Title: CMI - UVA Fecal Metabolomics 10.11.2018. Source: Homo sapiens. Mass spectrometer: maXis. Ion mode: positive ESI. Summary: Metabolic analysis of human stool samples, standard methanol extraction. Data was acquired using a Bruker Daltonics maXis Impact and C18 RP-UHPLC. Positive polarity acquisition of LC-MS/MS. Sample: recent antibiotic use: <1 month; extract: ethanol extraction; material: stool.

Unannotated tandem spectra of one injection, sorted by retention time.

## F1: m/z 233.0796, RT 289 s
strong (>30%): 105.0327 233.0821
medium (5-30%): 85.1015 95.0892 103.0725 119.0489 131.0022 141.0188 151.1480 173.1512 179.0719 188.1035 191.1661 197.0204 201.0445 209.0450 214.1465 215.0238 219.0127 219.0346 223.1079 227.0589

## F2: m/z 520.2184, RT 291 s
strong (>30%): 149.0607 184.0739
medium (5-30%): 105.0340 150.0647 193.0866 293.1032 337.1314
weak (<5%): 86.0964 125.0003 151.0647

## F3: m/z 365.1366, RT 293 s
strong (>30%): 365.1329
medium (5-30%): 85.0645 91.0245 107.0341 107.0880 109.0622 118.9228 121.1012 136.9208 149.0579 154.9401 155.1042 158.0825 161.1344 167.1052 178.0798 193.0243 203.1288 293.3165 337.2062 341.1277 355.0670

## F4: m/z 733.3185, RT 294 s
strong (>30%): 733.3190
medium (5-30%): 139.0770 142.0799 157.1001 158.1045 177.1300 186.2101 238.1448 239.0818 406.4518 424.1903 433.2093 437.1752 487.1438 493.2289 548.7413 613.2822 731.4660
weak (<5%): 102.0986 144.0719 175.0317 373.1899

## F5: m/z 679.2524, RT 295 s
strong (>30%): 337.1089 365.1369
medium (5-30%): 93.0675 227.1343 236.8984 243.1782 247.2446 265.2574 266.2599 330.0776 337.2661 363.1709 366.1395 367.2259 368.2037 391.1589 443.6735 677.3729 677.4228 677.4725
weak (<5%): 121.0273 334.2283

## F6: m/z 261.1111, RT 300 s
strong (>30%): 261.1118
medium (5-30%): 81.0717 95.0839 105.0472 110.9741 128.9850 135.0129 146.9916 153.1212 161.1302 170.0852 175.0020 183.0301 215.1801 222.0311 242.1927 249.0674
weak (<5%): 172.0788 193.0394

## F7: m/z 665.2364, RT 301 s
strong (>30%): 337.1070 351.1226
medium (5-30%): 89.0598 338.1106 352.1255
weak (<5%): 160.9910 248.9817 339.1271 356.1993

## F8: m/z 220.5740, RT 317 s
strong (>30%): 105.0342 106.0366 179.0046 197.0109 215.0229
medium (5-30%): 81.0323 107.0884 114.9290 126.9725 137.9207 147.9742 158.9763 160.9928 161.9940 163.1464 178.8533 180.0130 182.9763 184.0070 184.9930 198.0135 209.0790

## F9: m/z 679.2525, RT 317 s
strong (>30%): 337.1067 365.1377
medium (5-30%): 338.1093 366.1391
weak (<5%): 335.1950 367.1403 676.4177

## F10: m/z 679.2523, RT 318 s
strong (>30%): 337.1066 365.1362
medium (5-30%): 338.1095 366.1399
weak (<5%): 339.1149

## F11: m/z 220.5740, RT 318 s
strong (>30%): 105.0339
medium (5-30%): 81.0370 93.0733 106.0371 111.9681 147.9861 152.9818 159.0327 178.9962 189.0439 196.7947 197.0140 202.0115 215.0152 216.0262 217.0744
weak (<5%): 111.0349

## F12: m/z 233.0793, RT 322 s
strong (>30%): 105.0325 197.0125 215.0242 233.0819
medium (5-30%): 101.0283 106.0363 133.1000 134.0745 160.9924 163.0051 165.9926 166.9576 169.1088 179.0034 180.0028 197.1113 209.0629 216.0274 218.1246

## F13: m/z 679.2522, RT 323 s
strong (>30%): 337.1081 365.1367
medium (5-30%): 337.2039 338.1123 366.1407
weak (<5%): 79.0554 89.0571 105.0347 109.1038 133.0870 145.1016 146.0908 163.0752 164.0835 179.0016 184.0711 319.1974 335.2140 336.2229 367.1585 369.1950 676.4016

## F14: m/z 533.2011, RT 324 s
strong (>30%): 105.0337 362.1291
medium (5-30%): 160.9912 163.0765 179.0025 197.0132 215.0240 301.1103 363.1318 503.1401
weak (<5%): 106.0372 164.0795 364.1306 381.1041 399.1134 504.1445 521.1482

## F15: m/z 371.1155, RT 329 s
strong (>30%): 105.0340 163.0763
medium (5-30%): 106.0376
weak (<5%): 77.0399 99.0816 164.0793 212.9876 311.0529 313.0576 341.0351

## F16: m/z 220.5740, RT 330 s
strong (>30%): 105.0342
medium (5-30%): 106.0370 163.0791 179.0051 197.0134 215.0229
weak (<5%): 77.0398 81.0321 87.0935 95.0481 126.0533 150.9903 160.9940 165.9729 165.9947 175.1564 180.0073 193.9832 200.9865 209.0644 217.0270 217.7980

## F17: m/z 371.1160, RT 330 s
strong (>30%): 105.0340 163.0769
medium (5-30%): 106.0371 164.0804
weak (<5%): 77.0378 81.0326 91.0545 99.0817 293.0392 313.0578 341.0318 369.1578

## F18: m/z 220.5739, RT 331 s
strong (>30%): 105.0335
medium (5-30%): 81.0330 106.0366 160.9928 163.0741 179.0026 197.0135 209.0653 215.0259
weak (<5%): 77.0382 147.9840 164.0772 168.0076 181.9694 216.0241 218.0723

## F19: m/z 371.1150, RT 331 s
strong (>30%): 105.0340 163.0756
medium (5-30%): 77.0382
weak (<5%): 91.0531 96.0535 99.0813 108.9962 116.1153 152.9863 164.0804 170.9985 208.0020 238.0173 277.0360 288.1674 293.0433 313.0643 316.0200 320.1475 341.0285 349.3207 369.1416

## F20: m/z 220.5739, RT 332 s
strong (>30%): 105.0341 197.0162
medium (5-30%): 106.0391 160.9969 163.0773 179.0042 181.0519 200.9884 209.0632 215.0275
weak (<5%): 77.0384 98.0348 102.9675 120.0542 128.1375 134.0959 166.9913 191.0025 191.0480 202.0177 208.9535 211.0111

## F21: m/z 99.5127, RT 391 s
strong (>30%): 79.0001 87.0050 88.0065 89.0029 97.0091
medium (5-30%): 87.9705 88.0310 96.0085

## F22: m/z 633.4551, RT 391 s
strong (>30%): 633.4570
medium (5-30%): 630.2453
weak (<5%): 116.0643 120.0546 127.0357 135.0862 152.0836 179.1096 185.1387 200.1543 229.1508 231.0597 253.2035 261.1177 263.1860 325.2019 333.2218 337.1051 435.2000 501.2545 546.2704 631.2475

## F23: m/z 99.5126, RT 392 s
strong (>30%): 78.9985 88.0047 97.0098
medium (5-30%): 76.0175 88.0230 89.0039 96.0091 96.9829 97.0326 98.0058

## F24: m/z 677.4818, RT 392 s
strong (>30%): 677.4827
medium (5-30%): 337.1037 365.1411 366.1471
weak (<5%): 83.0829 109.0637 144.1192 152.1167 176.9962 184.0580 193.1171 205.0960 223.1472 339.2232 349.2496 378.1643 395.2239 453.3310 552.5266 635.4030 651.4081 675.4195

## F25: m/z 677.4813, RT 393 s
strong (>30%): 677.4800
medium (5-30%): 232.1364 337.1003 365.1370 366.1371
weak (<5%): 97.1000 99.0760 123.0401 149.0523 213.1113 214.1124 237.0961 240.0639 259.1710 359.2656 391.2997 421.1690 436.3351 444.2268 461.8415 550.2653 625.4790

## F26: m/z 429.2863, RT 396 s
strong (>30%): 151.0756 197.0853 225.0740 427.3392
medium (5-30%): 95.0810 107.0882 123.0823 125.0601 125.0962 157.1032 179.0668 207.1408 226.0851 228.9107 243.0940 260.1215 264.1402 281.1398 282.1470 299.1454 312.7935 427.3041

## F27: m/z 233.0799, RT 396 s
strong (>30%): 233.0809
medium (5-30%): 84.9576 105.0316 133.9814 145.0208 167.0586 175.1162 181.0337 187.9592 207.1115

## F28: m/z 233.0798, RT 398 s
strong (>30%): 233.0813
medium (5-30%): 110.9764 153.1271 154.0957 166.9516 171.9924 173.9941 175.1528 199.0185 209.0627 211.0145

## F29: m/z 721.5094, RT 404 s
strong (>30%): 721.5095
medium (5-30%): 91.9650 184.0683 369.1476 718.4994 719.4420
weak (<5%): 111.0407 144.0647 146.9980 175.0961 195.0676 227.1045 249.9886 286.2872 305.2859 354.1970 384.8561 413.1371 507.8489 520.0980 554.3812 683.4124

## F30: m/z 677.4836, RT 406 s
strong (>30%): 365.1412 677.4822
medium (5-30%): 142.0486 184.0739 249.1079 307.2640 337.1056 338.1038 366.1423 433.2567
weak (<5%): 126.9888 128.0615 128.1062 142.9627 146.1017 197.1286 261.1127 351.2157 506.8583 592.3204 616.3141 659.4592

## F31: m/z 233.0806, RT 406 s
strong (>30%): 233.0789
medium (5-30%): 94.9427 120.9505 141.9919 159.0002 164.9818 174.0840 179.1066 190.0958 219.0708
weak (<5%): 206.1614

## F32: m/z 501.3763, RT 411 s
strong (>30%): 501.3787
medium (5-30%): 499.3252 499.3738
weak (<5%): 80.9487 95.0093 119.0582 127.0419 152.0630 209.1178 247.1019 263.0498 307.2549 308.2733 311.1125 323.9542 338.1766 358.2758 432.2457 487.2883 498.2799 498.3573 499.8055

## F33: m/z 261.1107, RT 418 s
strong (>30%): 261.1134
medium (5-30%): 130.9484 134.9980 157.0037 161.0938 167.9906 189.1756 195.9967 221.1741 243.8881 249.1179
weak (<5%): 97.9680 230.8928 238.8623

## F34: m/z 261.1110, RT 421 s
strong (>30%): 261.1073
medium (5-30%): 85.0635 93.0656 115.9640 117.9627 121.0414 122.9054 177.1048 193.8862 220.8658 256.0937

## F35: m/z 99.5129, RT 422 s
strong (>30%): 88.0042 97.0102
medium (5-30%): 81.9281 81.9375 82.0685 83.9951 86.9968 89.0025 97.1130 97.9550 98.0072

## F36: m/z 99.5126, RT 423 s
strong (>30%): 88.0055 97.0097
medium (5-30%): 77.9977 78.9990 79.9992 87.0071 96.9694 98.0092
weak (<5%): 88.0470 97.0499 97.9557

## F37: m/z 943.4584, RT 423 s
strong (>30%): 601.3141
medium (5-30%): 179.0711 259.0359 315.1014 316.1085 471.1865 527.2309 602.3190 603.3181
weak (<5%): 123.0457 156.9786 211.1651 241.0773 313.2679 333.1180 485.3473 500.2506 501.2617 528.2405 545.2425 642.6858 908.6531

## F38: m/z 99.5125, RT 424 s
strong (>30%): 88.0043 97.0097 98.0064
medium (5-30%): 78.9982 80.0001 83.9967 86.9220 88.9994 93.9999 96.0068
weak (<5%): 87.0033 88.0900

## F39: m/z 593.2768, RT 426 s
strong (>30%): 593.2748
medium (5-30%): 117.0884 123.0890 336.1475 388.1745 390.2004 403.1913 406.2091 415.1497 417.2107 419.2215 431.1894 432.1902 445.2068 446.2137 447.2237 460.2385 461.2428 461.2850 505.2464 533.2635 534.2544

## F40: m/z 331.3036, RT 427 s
strong (>30%): 149.0609
medium (5-30%): 97.0665 105.0313 115.9634 124.0291 128.0618 145.1025 151.1012 159.0112 176.1220 199.0350 203.8763 207.9878 218.9622 236.8580 242.8815 244.9743 266.1224 266.8641 275.2616 289.2325 292.9814

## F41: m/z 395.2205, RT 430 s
strong (>30%): 189.0043 331.1814 349.1920 367.1981
medium (5-30%): 116.9731 118.9668 130.9986 132.9473 140.0014 143.0031 145.0168 148.9636 152.9969 154.9636 155.0383 173.0107 174.9912 229.0747 313.1686 333.1729 351.1841 369.1924

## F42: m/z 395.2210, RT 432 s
strong (>30%): 331.1808 349.1896 367.1987
medium (5-30%): 115.9646 116.9771 127.0106 131.0001 140.0027 143.0023 158.9972 167.0396 173.0127 174.9911 181.0548 187.0242 189.0076 205.0405 313.1718 333.1747 350.1887 351.1839 369.1909

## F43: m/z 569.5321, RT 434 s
strong (>30%): 569.5360
medium (5-30%): 75.0229 82.9413 99.0628 99.1200 113.0755 121.1026 127.0938 135.0490 177.0941 196.0088 228.1568 246.1368 253.8418 269.2340 286.1924 297.1288 297.2174 310.3016 482.4114 539.1089 567.3721

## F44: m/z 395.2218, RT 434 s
strong (>30%): 157.0184 170.9956 189.0106 203.0194 331.1884 349.2009 350.1946 367.1999 393.2203
medium (5-30%): 80.0482 81.0711 116.9723 142.9771 148.9569 167.0367 174.9872 176.9893 184.9937 269.0937 313.1695 351.1906 368.2149

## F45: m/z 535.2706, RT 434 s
strong (>30%): 535.2692
medium (5-30%): 225.0479 267.0026 299.0575 355.0769 371.1108 374.1582 389.1820 391.1810 403.1925 405.2099 419.2246 432.1940 434.2436 435.2550 447.2225 448.2209 467.1301 507.2767 533.3568
weak (<5%): 431.1843 461.2323

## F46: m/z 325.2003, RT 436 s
strong (>30%): 325.2000
medium (5-30%): 261.8956 269.1403 279.9091
weak (<5%): 91.0592 95.0490 99.0670 115.9632 133.0893 136.0609 151.1198 193.8647 209.2044 215.8941 219.1736 235.9970 237.1076 243.8895 253.0293 263.9026 303.9185 323.1447

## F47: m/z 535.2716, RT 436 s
strong (>30%): 535.2717
medium (5-30%): 207.0342 223.0619 225.0450 227.0159 281.0498 285.0112 299.0632 389.1730 390.1805 405.2059 419.2218 420.2263 433.2008 433.2440 434.2445 435.2548 436.2626 447.2169 448.2233 506.2402 507.2751

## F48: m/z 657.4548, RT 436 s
strong (>30%): 657.4540
weak (<5%): 93.0747 111.0572 119.0896 155.1063 161.1272 205.1644 225.1569 300.1850 310.2893 311.1572 337.1021 338.1145 340.2637 362.1875 362.7556 375.2153 447.2200 467.3663 505.3043 563.2958 654.3924

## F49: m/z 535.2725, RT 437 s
strong (>30%): 535.2715
medium (5-30%): 223.0651 267.0045 355.0672 356.0697 371.1002 372.1058 389.1716 405.2056 419.2237 420.2321 434.2458 435.2523 447.2168 507.2818
weak (<5%): 207.0317 225.0468 225.0672 286.0052 391.1793 404.1948 436.2556

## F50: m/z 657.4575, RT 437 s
strong (>30%): 657.4543
medium (5-30%): 121.1003 654.3951
weak (<5%): 118.0835 158.9931 166.1299 182.9765 237.1238 249.0379 310.2849 333.1606 375.1923 421.0021 447.2289 453.3828 464.2950 467.3550 538.1613 566.0464 638.4195 638.6778 655.4479

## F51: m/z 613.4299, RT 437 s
strong (>30%): 613.4268
medium (5-30%): 610.3619 611.4188
weak (<5%): 123.0433 124.0395 148.1515 151.1452 153.1421 180.8833 191.0001 196.1512 253.0393 270.9857 297.1306 301.1127 309.2818 401.2646 406.3043 459.2846 568.0721 595.4357 611.3742

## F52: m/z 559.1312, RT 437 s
strong (>30%): 97.1018 227.0387 557.3796 559.1310
medium (5-30%): 83.0878 115.9646 117.9945 122.1142 166.0267 206.9891 245.1472 247.1297 268.9734 283.0507 301.0071 301.1617 313.2667 357.0639 359.0612 373.1040 376.1837 429.1181

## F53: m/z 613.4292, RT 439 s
strong (>30%): 613.4293
medium (5-30%): 91.0546 117.8728 157.0902 187.1154 317.1766 472.2640 479.2735 610.3679 611.4324
weak (<5%): 92.0577 95.0841 99.0778 123.0316 130.9685 144.0404 148.0582 192.9805 215.1391 257.2458 331.1720 347.1599

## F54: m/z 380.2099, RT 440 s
strong (>30%): 131.0016 132.9964 145.0155 185.0135 189.0075 203.0232 339.1843 357.1957
medium (5-30%): 140.9941 142.9999 157.0192 170.9983 176.9883 179.1084 183.0297 184.9813 199.0343 201.0013 223.1037 337.1696 340.1875 341.1791

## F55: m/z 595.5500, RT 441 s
strong (>30%): 595.5488
medium (5-30%): 83.0098 85.0500 99.0645 107.0892 121.1033 215.1896 217.1287 263.0450 272.1208 281.0477 309.2809 361.1473 401.1706 420.2333 421.3556 423.2112 464.2266 493.2477 542.4457 592.4060 593.4091

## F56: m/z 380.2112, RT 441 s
strong (>30%): 140.9877 170.9951 185.0125 189.0063 337.1726 339.1836 341.1779 357.1934
medium (5-30%): 118.9700 131.0014 143.0003 157.0146 174.9938 179.1048 187.0085 199.0304 203.0236 209.0821 217.0375 335.1542 359.1883 360.1950

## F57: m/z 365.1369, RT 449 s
strong (>30%): 365.1383
medium (5-30%): 176.9730 344.2193 363.2581
weak (<5%): 86.0960 109.0277 116.0706 121.1069 131.0868 134.9265 147.1190 149.9397 160.9903 163.0647 165.0564 199.0359 262.0613 284.0176 296.0250 302.9059 314.3063 363.1773

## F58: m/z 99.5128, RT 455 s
strong (>30%): 88.0053 97.0100
medium (5-30%): 86.9397 88.9996

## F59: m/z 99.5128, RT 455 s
strong (>30%): 88.0040 97.0102 98.0069
medium (5-30%): 75.9355 78.9995 79.9985 83.9980 84.9471 89.0015 96.9819 97.1171
weak (<5%): 91.0454 97.0456

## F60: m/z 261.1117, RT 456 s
strong (>30%): 261.1133
medium (5-30%): 154.9796 168.9485 182.9716 195.0149 205.1027 209.8959 210.8882 220.8675 221.0434 231.9260 237.8950 249.8995
weak (<5%): 174.8591 215.0210 218.8631 256.0134
